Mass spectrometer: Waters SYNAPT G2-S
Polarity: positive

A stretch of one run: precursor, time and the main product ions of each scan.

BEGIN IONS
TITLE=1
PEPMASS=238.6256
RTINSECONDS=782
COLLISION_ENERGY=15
68.047 22
78.980 59
112.069 68
120.074 91
143.108 55
148.101 22
148.157 25
180.086 100
182.068 38
192.125 49
210.136 22
220.148 31
220.986 20
234.109 28
END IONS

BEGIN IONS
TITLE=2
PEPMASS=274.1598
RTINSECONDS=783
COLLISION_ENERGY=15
61.984 96
133.107 98
137.890 48
180.089 44
188.909 51
201.092 48
206.102 87
213.116 45
248.988 66
261.897 53
263.122 45
266.259 93
267.959 49
269.990 100
END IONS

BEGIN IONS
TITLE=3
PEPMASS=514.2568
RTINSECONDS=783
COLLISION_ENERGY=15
85.043 7
176.130 8
204.124 12
291.188 9
317.168 7
367.104 9
427.196 25
454.205 52
455.188 100
455.210 22
456.188 18
456.198 13
457.197 10
514.255 73
END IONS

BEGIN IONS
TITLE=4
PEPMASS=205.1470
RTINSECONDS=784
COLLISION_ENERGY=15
79.049 25
80.045 29
93.063 25
100.086 33
118.067 24
122.051 17
126.081 37
136.033 26
143.105 18
149.049 100
164.059 62
166.075 29
178.071 22
180.089 29
END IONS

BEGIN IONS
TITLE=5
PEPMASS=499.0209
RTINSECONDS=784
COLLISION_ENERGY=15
167.082 7
321.294 13
395.106 7
440.187 100
441.164 11
441.174 22
441.189 8
442.196 8
442.205 8
443.184 12
444.162 8
444.170 17
444.184 9
461.666 8
END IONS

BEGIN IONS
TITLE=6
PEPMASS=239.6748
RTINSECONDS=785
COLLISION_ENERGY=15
69.067 100
109.084 25
111.060 29
117.129 67
121.054 28
137.066 92
149.021 57
159.033 31
165.090 25
180.053 59
180.087 67
184.935 36
189.043 28
END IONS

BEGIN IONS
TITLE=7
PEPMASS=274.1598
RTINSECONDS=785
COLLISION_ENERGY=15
93.065 70
121.057 44
126.102 44
155.084 34
163.073 39
178.074 31
180.089 42
188.153 33
194.072 100
206.102 57
224.113 32
234.095 38
252.103 47
252.111 65
END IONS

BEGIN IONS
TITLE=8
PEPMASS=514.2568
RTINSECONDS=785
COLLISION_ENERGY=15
249.143 9
261.185 7
289.169 9
427.196 13
454.204 24
455.188 100
455.213 8
456.170 8
456.188 19
456.198 13
457.184 8
457.193 9
514.253 78
514.261 36
END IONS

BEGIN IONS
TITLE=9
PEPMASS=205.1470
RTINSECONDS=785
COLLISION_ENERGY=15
77.034 100
95.008 20
95.082 75
121.056 48
131.821 20
143.075 32
143.105 21
146.078 31
149.050 20
152.061 32
160.100 43
164.063 41
178.077 18
194.070 24
END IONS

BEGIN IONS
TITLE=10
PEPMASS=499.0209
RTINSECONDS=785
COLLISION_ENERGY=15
99.060 16
108.048 12
111.072 18
167.085 27
202.103 14
221.101 20
305.107 14
318.889 15
388.155 13
440.191 84
441.168 19
441.179 32
441.193 54
444.174 100
END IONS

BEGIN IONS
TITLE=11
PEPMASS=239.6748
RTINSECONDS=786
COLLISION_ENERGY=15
95.043 17
98.053 47
102.046 17
108.075 44
184.079 42
196.117 21
196.142 21
229.791 21
236.145 100
END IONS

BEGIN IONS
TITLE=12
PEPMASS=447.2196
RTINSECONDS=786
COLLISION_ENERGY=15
112.068 3
137.087 5
165.079 10
221.148 5
222.133 37
223.135 5
249.143 3
268.134 4
387.167 23
388.151 100
388.171 4
389.151 30
390.152 8
447.221 23
END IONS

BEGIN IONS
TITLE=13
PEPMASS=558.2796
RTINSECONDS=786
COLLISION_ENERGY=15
180.087 4
239.127 4
318.168 7
360.162 5
361.182 7
481.205 5
485.852 5
499.210 100
500.191 8
500.206 22
500.218 10
501.198 7
501.225 8
558.279 43
END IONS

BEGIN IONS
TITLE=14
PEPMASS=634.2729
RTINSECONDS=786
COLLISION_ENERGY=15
204.125 4
290.179 7
335.173 6
398.308 4
539.184 4
557.198 14
558.196 6
575.204 100
576.202 48
577.198 12
578.201 5
605.719 4
634.265 32
634.277 27
END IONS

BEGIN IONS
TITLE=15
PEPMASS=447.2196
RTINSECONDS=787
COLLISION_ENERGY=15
112.068 6
137.063 4
164.096 5
165.080 11
222.133 41
223.136 5
249.142 6
387.166 22
388.151 100
388.171 8
389.152 25
390.143 4
390.153 4
447.223 11
END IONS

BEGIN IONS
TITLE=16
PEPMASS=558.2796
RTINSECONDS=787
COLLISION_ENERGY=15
112.069 6
126.086 6
166.076 6
171.137 4
248.144 4
287.155 4
345.020 5
481.793 5
499.211 100
500.192 10
500.213 37
501.199 8
501.225 4
558.278 51
END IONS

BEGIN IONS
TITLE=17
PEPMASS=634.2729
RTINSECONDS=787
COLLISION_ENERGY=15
177.137 4
180.986 6
307.180 4
317.164 4
335.173 6
497.145 4
557.188 9
575.203 100
576.181 7
576.201 37
576.235 6
577.240 4
578.210 5
634.276 23
END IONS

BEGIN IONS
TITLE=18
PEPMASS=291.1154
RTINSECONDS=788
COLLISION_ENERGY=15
73.974 22
108.074 22
125.099 100
149.052 10
161.088 12
167.083 20
169.022 8
192.924 9
200.130 17
216.052 10
218.219 11
257.114 12
287.897 10
291.116 29
END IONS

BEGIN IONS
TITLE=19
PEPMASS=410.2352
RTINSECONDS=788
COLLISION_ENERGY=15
61.903 28
188.093 23
199.090 44
224.112 31
237.116 31
264.132 23
309.159 24
323.174 36
324.180 27
351.156 31
351.162 100
351.173 91
394.474 27
410.237 99
END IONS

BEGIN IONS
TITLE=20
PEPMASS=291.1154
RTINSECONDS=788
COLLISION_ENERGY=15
109.057 11
113.002 9
118.886 10
125.100 100
148.994 13
171.100 19
178.059 9
205.151 12
207.052 13
216.050 12
218.103 8
234.098 13
260.081 9
291.115 28
END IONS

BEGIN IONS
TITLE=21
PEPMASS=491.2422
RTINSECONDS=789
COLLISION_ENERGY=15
165.115 3
191.095 6
266.153 4
294.149 27
295.152 7
386.168 3
386.178 3
414.157 4
414.166 9
432.173 100
433.175 28
434.167 6
434.177 6
491.241 36
END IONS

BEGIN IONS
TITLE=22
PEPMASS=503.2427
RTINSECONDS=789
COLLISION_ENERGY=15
107.041 13
165.082 17
168.094 13
203.092 16
222.137 16
268.129 13
388.148 18
402.173 15
436.112 19
444.175 100
445.172 33
446.175 13
448.169 20
503.241 16
END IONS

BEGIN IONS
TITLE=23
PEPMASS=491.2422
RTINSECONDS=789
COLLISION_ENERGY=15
163.100 7
248.144 3
266.157 3
276.136 3
276.140 7
294.148 17
295.160 4
386.173 6
414.166 6
431.149 5
432.173 100
433.177 36
434.172 8
491.243 32
END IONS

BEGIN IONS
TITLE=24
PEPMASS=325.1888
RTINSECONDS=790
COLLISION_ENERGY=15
111.073 5
121.056 5
139.069 5
153.079 5
168.092 8
192.088 5
210.102 7
210.133 9
238.126 18
239.133 5
266.120 100
267.127 5
268.136 6
325.189 29
END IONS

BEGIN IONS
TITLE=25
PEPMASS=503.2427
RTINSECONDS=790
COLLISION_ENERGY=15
168.090 21
222.132 9
236.156 11
278.152 15
282.161 14
306.149 13
388.151 11
401.832 17
444.175 100
445.169 12
446.174 11
447.181 9
484.265 9
503.242 49
END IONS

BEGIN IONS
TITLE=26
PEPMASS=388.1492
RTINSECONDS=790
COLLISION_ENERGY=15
95.079 13
96.080 12
137.062 24
137.086 15
138.082 13
138.089 15
147.106 11
172.032 23
194.106 18
222.133 36
259.132 11
273.103 13
332.124 12
388.151 100
END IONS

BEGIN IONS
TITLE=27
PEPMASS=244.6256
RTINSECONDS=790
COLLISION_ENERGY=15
72.072 34
132.941 27
133.005 100
158.995 46
165.152 48
166.978 52
184.145 31
191.044 81
192.970 33
193.087 44
200.145 30
233.080 35
234.115 40
237.155 34
END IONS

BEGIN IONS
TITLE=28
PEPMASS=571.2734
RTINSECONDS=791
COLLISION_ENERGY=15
156.955 10
193.120 16
219.136 9
232.151 8
261.141 20
287.174 11
427.278 9
470.198 46
512.205 95
512.964 8
513.205 16
515.202 18
522.991 10
571.271 100
END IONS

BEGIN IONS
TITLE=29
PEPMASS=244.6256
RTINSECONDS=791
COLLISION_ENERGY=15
79.918 50
106.089 24
122.052 56
129.960 73
147.002 37
150.048 90
150.080 61
160.098 100
180.891 58
191.080 66
192.967 32
192.993 26
193.130 53
207.019 52
END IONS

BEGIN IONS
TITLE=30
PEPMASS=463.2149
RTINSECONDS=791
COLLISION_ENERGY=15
69.031 5
86.020 5
111.072 10
136.075 7
153.073 7
155.062 5
238.124 7
266.116 9
266.122 9
299.085 6
380.421 5
404.145 100
405.152 12
463.212 55
END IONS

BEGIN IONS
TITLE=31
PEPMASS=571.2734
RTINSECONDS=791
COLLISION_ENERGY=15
132.069 18
150.085 16
246.140 21
261.138 15
350.183 15
406.203 23
470.193 83
470.204 20
471.198 16
512.206 100
513.212 25
514.211 21
515.200 15
571.277 64
END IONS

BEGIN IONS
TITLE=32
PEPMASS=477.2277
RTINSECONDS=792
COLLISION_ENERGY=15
107.044 19
138.082 18
149.086 21
194.103 26
225.167 27
242.042 18
280.133 24
329.929 19
418.157 100
419.163 30
446.084 25
446.722 26
477.223 30
477.231 38
END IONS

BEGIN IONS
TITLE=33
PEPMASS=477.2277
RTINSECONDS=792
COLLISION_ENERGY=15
149.089 15
154.072 12
224.112 16
228.174 12
250.952 12
280.133 39
281.148 19
363.871 18
400.149 15
418.157 100
418.164 75
419.167 22
420.160 18
477.226 31
END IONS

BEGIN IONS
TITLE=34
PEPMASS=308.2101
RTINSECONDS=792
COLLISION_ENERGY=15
134.983 21
142.830 20
151.969 25
168.092 17
169.015 34
184.794 23
219.208 32
221.148 38
222.155 25
249.144 100
250.109 17
250.148 32
274.137 19
302.168 19
END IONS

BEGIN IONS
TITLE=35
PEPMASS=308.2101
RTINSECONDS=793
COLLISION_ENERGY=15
93.017 50
105.063 41
121.057 25
124.067 28
125.063 45
137.062 28
164.087 30
166.075 31
182.104 33
198.099 51
221.150 29
249.141 100
250.146 52
252.103 50
END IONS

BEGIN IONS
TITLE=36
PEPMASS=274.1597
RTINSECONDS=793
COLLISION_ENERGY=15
56.053 23
100.070 20
105.098 19
130.861 53
142.011 27
155.838 19
166.035 21
166.201 34
178.108 22
205.122 19
206.103 19
216.089 31
233.113 48
252.104 100
END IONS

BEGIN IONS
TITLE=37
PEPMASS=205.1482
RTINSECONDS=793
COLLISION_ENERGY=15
60.078 55
91.049 47
107.006 40
113.069 59
131.065 34
132.061 85
137.029 50
143.109 99
146.077 100
149.046 35
178.074 73
181.092 31
189.091 38
202.110 38
END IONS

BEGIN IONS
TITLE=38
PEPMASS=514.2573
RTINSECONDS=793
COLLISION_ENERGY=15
174.115 10
204.123 10
363.713 10
392.933 10
454.195 10
454.206 15
455.172 18
455.183 57
455.193 68
455.212 10
456.187 35
456.216 17
457.197 18
514.256 100
END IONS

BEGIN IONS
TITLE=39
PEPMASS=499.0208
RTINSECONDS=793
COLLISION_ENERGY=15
99.061 16
178.116 16
189.043 15
226.150 15
234.236 18
353.361 19
426.163 15
440.188 100
441.171 49
441.192 25
442.171 18
443.194 13
444.175 52
444.187 13
END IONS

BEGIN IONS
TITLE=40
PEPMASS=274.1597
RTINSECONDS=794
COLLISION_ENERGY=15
133.059 42
149.050 57
150.081 100
167.081 49
178.074 41
195.073 62
215.093 65
215.880 61
224.110 67
234.088 53
245.128 52
252.101 46
254.122 46
264.127 48
END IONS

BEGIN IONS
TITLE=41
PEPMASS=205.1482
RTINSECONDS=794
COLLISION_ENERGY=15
83.069 28
93.025 56
100.994 30
105.096 85
110.083 29
124.101 32
126.083 30
136.029 39
143.106 100
143.112 29
149.049 68
159.140 51
166.072 96
180.092 49
END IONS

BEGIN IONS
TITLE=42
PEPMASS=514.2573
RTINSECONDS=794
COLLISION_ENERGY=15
176.128 5
176.133 8
261.137 5
289.165 12
392.879 5
427.198 9
454.203 27
454.216 9
455.182 40
455.196 38
456.176 7
456.192 50
457.194 10
514.258 100
END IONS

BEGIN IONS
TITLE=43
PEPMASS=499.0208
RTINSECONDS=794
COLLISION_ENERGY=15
86.093 9
152.064 13
156.951 17
179.105 9
180.088 10
192.127 13
306.001 13
306.148 13
432.223 14
440.190 100
441.173 25
441.204 15
444.176 15
444.192 20
END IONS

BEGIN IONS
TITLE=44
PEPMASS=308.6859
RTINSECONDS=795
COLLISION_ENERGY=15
53.033 35
91.048 28
115.070 30
124.070 31
125.062 55
134.983 28
155.038 25
182.107 100
203.831 30
249.143 77
252.107 26
275.154 30
279.157 53
279.962 23
END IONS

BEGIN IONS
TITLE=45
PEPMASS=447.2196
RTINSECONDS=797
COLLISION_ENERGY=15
119.085 5
133.012 5
137.071 5
137.095 9
164.109 4
165.090 12
194.119 5
222.148 47
223.152 11
387.191 22
388.177 100
389.178 20
390.172 11
390.185 9
END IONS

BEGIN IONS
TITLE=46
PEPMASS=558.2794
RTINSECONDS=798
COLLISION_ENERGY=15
112.074 3
126.091 3
177.070 3
207.124 6
238.144 3
298.177 3
361.212 9
499.246 100
500.222 4
500.250 28
501.245 9
501.260 8
503.246 5
515.172 4
END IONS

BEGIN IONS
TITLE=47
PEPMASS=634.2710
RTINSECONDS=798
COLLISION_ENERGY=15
138.950 4
289.195 5
317.186 7
335.192 6
335.200 9
557.228 6
557.245 5
558.231 5
575.244 100
576.244 28
577.235 5
577.265 4
578.235 9
578.251 8
END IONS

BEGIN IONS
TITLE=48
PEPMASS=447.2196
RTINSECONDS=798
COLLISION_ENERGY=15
97.103 6
109.102 3
112.078 7
117.139 3
137.097 5
165.091 12
222.148 51
223.150 5
249.163 4
387.193 21
388.179 100
388.197 13
389.182 31
390.180 9
END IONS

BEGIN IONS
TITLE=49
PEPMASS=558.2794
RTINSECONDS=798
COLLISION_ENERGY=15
99.067 5
154.056 3
180.103 5
190.097 3
361.213 9
362.213 6
498.231 4
499.246 100
500.226 8
500.247 35
500.273 5
501.254 10
502.250 8
502.266 3
END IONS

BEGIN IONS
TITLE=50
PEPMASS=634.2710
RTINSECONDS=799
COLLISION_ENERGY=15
156.963 3
211.249 3
289.193 3
307.203 4
317.182 4
335.193 3
557.227 6
559.233 3
575.243 100
576.228 8
576.247 21
577.227 6
577.251 6
578.240 6
END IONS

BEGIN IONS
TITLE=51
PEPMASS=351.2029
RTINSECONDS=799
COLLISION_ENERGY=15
91.108 12
95.084 11
120.082 11
133.103 27
165.054 12
190.125 13
207.102 14
291.169 16
292.154 100
293.155 16
293.181 10
294.170 27
294.176 14
295.172 15
END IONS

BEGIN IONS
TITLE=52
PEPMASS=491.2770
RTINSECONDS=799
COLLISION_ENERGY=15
145.102 6
191.108 8
219.098 4
266.176 6
276.157 6
294.170 28
386.201 8
414.195 6
418.813 4
431.188 4
432.204 100
433.207 27
434.209 9
491.276 25
END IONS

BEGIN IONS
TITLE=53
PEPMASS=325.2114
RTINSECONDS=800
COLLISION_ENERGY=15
91.053 6
111.079 6
121.065 5
153.090 6
181.072 11
210.149 7
222.151 7
238.143 19
239.126 5
266.139 100
267.142 31
268.154 7
269.164 5
325.213 41
END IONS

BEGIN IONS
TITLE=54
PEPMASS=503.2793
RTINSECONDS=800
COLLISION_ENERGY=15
181.099 18
189.062 20
217.150 18
221.153 19
383.759 19
388.178 20
389.089 25
402.202 38
426.188 25
444.205 100
445.208 96
446.192 31
446.208 20
503.279 49
END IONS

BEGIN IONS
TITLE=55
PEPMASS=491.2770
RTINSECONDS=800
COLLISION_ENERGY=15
163.115 4
191.106 3
266.174 5
267.184 2
276.160 9
294.169 16
386.199 3
414.193 7
415.194 3
431.189 4
432.204 100
433.206 24
434.209 7
491.277 20
END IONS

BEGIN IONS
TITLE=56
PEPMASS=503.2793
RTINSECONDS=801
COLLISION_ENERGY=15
147.077 12
150.095 21
178.083 11
193.123 14
222.110 12
388.182 14
393.375 21
427.191 12
444.203 100
444.216 21
445.210 72
446.234 13
479.756 11
503.282 25
END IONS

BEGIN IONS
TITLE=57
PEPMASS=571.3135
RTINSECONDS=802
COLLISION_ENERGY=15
176.143 10
193.130 11
226.091 9
247.140 14
259.073 11
261.161 13
350.208 10
470.234 29
471.235 12
512.236 43
512.245 57
513.241 22
514.240 13
571.314 100
END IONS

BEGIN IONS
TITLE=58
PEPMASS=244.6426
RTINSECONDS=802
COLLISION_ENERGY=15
90.066 53
104.022 100
177.055 37
182.051 29
186.024 35
207.036 29
213.769 22
228.177 60
230.267 53
END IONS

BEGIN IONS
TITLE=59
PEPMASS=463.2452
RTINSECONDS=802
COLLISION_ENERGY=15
135.081 14
215.176 13
219.052 9
220.131 8
238.144 14
266.138 11
289.191 10
400.203 10
404.173 100
405.169 8
405.184 12
406.189 8
407.179 8
463.250 33
END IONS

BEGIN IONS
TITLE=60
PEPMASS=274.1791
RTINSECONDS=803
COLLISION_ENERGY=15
103.020 61
112.076 47
126.091 64
143.058 41
146.087 100
162.190 52
164.108 49
178.123 42
178.946 40
194.118 44
195.985 42
223.150 58
252.123 96
253.127 42
END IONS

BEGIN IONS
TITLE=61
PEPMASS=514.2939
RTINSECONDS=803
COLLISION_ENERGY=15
112.075 8
180.103 17
193.096 8
289.193 7
317.188 11
335.199 9
396.167 7
427.219 8
429.225 8
454.235 42
455.221 99
456.219 14
457.219 7
514.295 100
END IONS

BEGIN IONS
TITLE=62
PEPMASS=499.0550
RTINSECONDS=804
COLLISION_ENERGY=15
99.069 32
158.145 14
181.137 11
329.170 17
373.278 12
385.126 13
388.176 13
439.972 12
440.218 100
441.205 36
441.226 32
443.216 25
444.206 42
444.215 13
END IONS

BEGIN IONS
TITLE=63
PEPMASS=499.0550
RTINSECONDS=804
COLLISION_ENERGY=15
99.068 96
107.087 58
143.118 31
167.093 24
168.102 37
306.171 42
388.179 60
440.219 100
441.205 41
441.231 44
443.218 28
444.202 80
444.216 39
465.791 27
END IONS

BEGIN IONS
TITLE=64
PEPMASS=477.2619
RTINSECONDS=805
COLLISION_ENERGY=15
147.865 7
156.065 9
178.123 13
276.095 10
280.154 22
374.161 14
400.178 19
415.497 6
418.187 100
418.199 14
419.189 34
420.199 8
472.270 6
477.256 27
END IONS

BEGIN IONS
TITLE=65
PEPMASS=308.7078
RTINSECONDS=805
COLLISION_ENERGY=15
77.930 39
108.053 60
138.092 39
152.941 49
164.108 42
166.086 51
180.138 53
190.942 44
246.083 51
249.157 100
250.167 48
251.136 73
252.138 55
262.998 38
END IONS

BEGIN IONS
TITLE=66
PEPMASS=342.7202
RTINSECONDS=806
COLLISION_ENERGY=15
80.076 100
99.086 74
125.108 61
136.078 79
178.087 66
201.765 57
210.114 60
213.127 79
238.748 57
248.859 80
283.248 62
308.217 60
313.181 79
313.685 58
END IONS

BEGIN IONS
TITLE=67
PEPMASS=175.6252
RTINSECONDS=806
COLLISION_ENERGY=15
70.942 33
86.069 67
127.030 100
139.886 67
164.073 81
END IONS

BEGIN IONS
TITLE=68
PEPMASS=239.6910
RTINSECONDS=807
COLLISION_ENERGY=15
81.067 16
86.893 16
106.067 51
112.076 19
139.074 94
143.114 21
148.112 41
171.112 35
176.106 100
180.099 45
211.154 24
221.131 51
226.092 46
226.098 39
END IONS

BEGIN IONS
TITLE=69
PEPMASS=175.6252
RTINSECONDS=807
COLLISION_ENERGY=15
92.102 32
117.138 48
121.138 59
135.010 100
END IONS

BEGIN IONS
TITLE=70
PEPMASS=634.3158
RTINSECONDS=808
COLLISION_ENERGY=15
204.137 6
307.204 14
335.194 16
455.219 6
497.871 6
529.231 6
557.236 9
575.243 100
576.241 45
577.235 12
577.249 5
578.234 4
578.253 5
634.316 51
END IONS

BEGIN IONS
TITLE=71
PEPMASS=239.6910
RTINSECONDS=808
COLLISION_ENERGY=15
106.065 45
112.076 30
119.088 35
122.098 40
126.108 34
131.051 39
150.090 42
162.130 58
174.114 100
189.060 57
193.017 29
215.140 70
220.103 31
234.093 67
END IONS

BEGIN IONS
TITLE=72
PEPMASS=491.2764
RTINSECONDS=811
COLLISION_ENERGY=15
100.073 3
121.103 3
163.113 6
164.117 3
191.105 11
248.165 4
277.157 4
294.169 15
295.173 6
312.180 4
432.203 100
433.204 31
434.208 11
491.276 31
END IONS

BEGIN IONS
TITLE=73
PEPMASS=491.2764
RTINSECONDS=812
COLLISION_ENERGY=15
138.092 3
162.128 3
163.113 7
266.172 5
276.159 8
294.168 22
295.172 5
386.200 5
414.195 8
431.186 5
432.204 100
433.207 36
434.207 9
491.277 33
END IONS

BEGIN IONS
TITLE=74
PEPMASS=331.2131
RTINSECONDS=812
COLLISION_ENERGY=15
112.075 24
125.109 54
126.112 23
171.114 68
180.103 35
203.125 92
233.157 48
237.108 27
242.113 23
285.759 22
291.142 43
301.676 100
302.187 49
325.182 31
END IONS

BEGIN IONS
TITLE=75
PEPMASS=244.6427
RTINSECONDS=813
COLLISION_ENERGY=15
68.052 92
71.987 39
73.954 31
95.086 39
102.886 46
122.100 34
150.056 84
155.095 48
188.209 35
189.108 81
197.862 33
207.033 38
224.019 44
224.098 100
END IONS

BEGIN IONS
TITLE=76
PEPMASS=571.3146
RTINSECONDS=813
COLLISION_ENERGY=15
122.064 11
193.130 21
246.162 14
261.157 18
262.166 11
349.152 13
470.231 49
471.233 14
512.240 100
513.245 33
513.444 15
514.254 14
538.556 17
571.313 48
END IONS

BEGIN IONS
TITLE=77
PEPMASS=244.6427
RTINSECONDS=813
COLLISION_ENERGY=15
96.046 73
102.092 34
107.085 31
124.074 39
132.854 76
143.976 100
164.111 73
173.108 65
185.096 62
189.140 51
190.998 54
192.982 32
224.131 37
236.119 38
END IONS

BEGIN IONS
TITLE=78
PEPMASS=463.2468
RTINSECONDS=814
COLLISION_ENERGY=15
128.069 12
153.091 16
192.137 14
238.147 9
255.913 8
265.983 8
266.137 19
301.104 11
328.122 10
340.672 9
404.171 100
405.175 32
406.169 18
463.247 45
END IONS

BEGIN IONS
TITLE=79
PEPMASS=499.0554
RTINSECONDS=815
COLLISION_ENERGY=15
99.069 19
194.005 7
222.149 20
238.078 10
297.135 13
305.129 15
440.218 100
440.225 56
441.207 24
441.245 19
442.228 11
444.205 30
444.217 34
445.125 7
END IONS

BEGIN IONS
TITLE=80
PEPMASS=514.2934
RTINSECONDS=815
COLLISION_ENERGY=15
289.190 8
317.188 7
326.703 9
367.136 5
413.170 6
427.223 8
453.212 5
454.235 28
455.220 100
455.236 24
456.221 28
456.231 7
457.242 10
514.294 90
END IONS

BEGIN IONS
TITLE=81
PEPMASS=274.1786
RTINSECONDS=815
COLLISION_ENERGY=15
77.040 33
78.985 100
93.072 41
112.078 71
126.094 32
151.063 40
162.063 35
206.097 50
217.133 81
224.131 66
236.124 38
249.161 45
259.132 34
263.173 77
END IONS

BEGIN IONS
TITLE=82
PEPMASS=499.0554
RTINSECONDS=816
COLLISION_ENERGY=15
99.067 18
178.083 10
248.163 11
250.141 10
326.039 11
344.155 11
388.179 22
407.679 14
440.219 100
441.202 42
441.224 19
442.204 10
444.205 87
465.169 10
END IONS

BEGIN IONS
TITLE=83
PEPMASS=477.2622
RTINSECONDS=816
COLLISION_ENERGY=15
105.069 14
124.074 8
124.078 9
149.099 13
180.996 8
236.131 8
254.141 20
276.091 12
361.784 15
384.091 10
418.190 100
419.190 11
420.186 8
477.259 22
END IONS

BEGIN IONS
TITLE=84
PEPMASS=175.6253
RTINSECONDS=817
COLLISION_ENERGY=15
74.955 100
170.766 92
END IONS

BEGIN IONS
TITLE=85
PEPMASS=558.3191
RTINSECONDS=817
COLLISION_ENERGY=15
112.076 11
224.070 4
231.141 5
248.130 4
316.191 4
361.212 15
499.245 100
500.224 5
500.234 9
500.250 37
501.247 6
501.264 5
544.248 4
558.321 50
END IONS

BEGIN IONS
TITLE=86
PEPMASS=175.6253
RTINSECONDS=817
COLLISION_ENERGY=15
65.907 19
107.049 31
128.054 24
129.887 100
132.081 91
END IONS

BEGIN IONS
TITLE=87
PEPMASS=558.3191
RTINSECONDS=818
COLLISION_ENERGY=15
105.070 7
112.076 10
126.091 12
147.014 8
200.111 8
248.164 9
361.207 8
499.222 7
499.245 100
500.233 22
500.249 33
501.243 23
558.314 38
558.324 31
END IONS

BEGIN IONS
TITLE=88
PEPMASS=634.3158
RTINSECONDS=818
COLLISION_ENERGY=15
180.995 10
204.142 13
205.127 7
307.199 6
307.208 9
335.197 16
557.234 11
575.242 100
576.239 43
576.251 25
576.281 8
577.251 14
578.247 9
634.318 84
END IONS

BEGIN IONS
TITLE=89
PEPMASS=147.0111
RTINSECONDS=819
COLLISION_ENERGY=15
60.921 19
78.985 36
102.972 25
111.143 17
112.135 17
132.150 100
133.096 21
139.907 79
END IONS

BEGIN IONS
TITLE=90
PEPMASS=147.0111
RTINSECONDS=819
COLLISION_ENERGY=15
81.405 54
84.497 100
96.083 52
101.227 64
110.271 54
110.310 77
120.732 50
123.543 57
131.320 45
END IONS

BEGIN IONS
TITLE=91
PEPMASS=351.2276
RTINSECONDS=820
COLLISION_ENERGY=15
152.914 27
192.139 26
207.099 28
208.106 34
209.125 29
264.160 25
292.157 84
293.147 32
293.157 60
293.190 25
294.170 74
295.173 58
328.736 33
351.224 100
END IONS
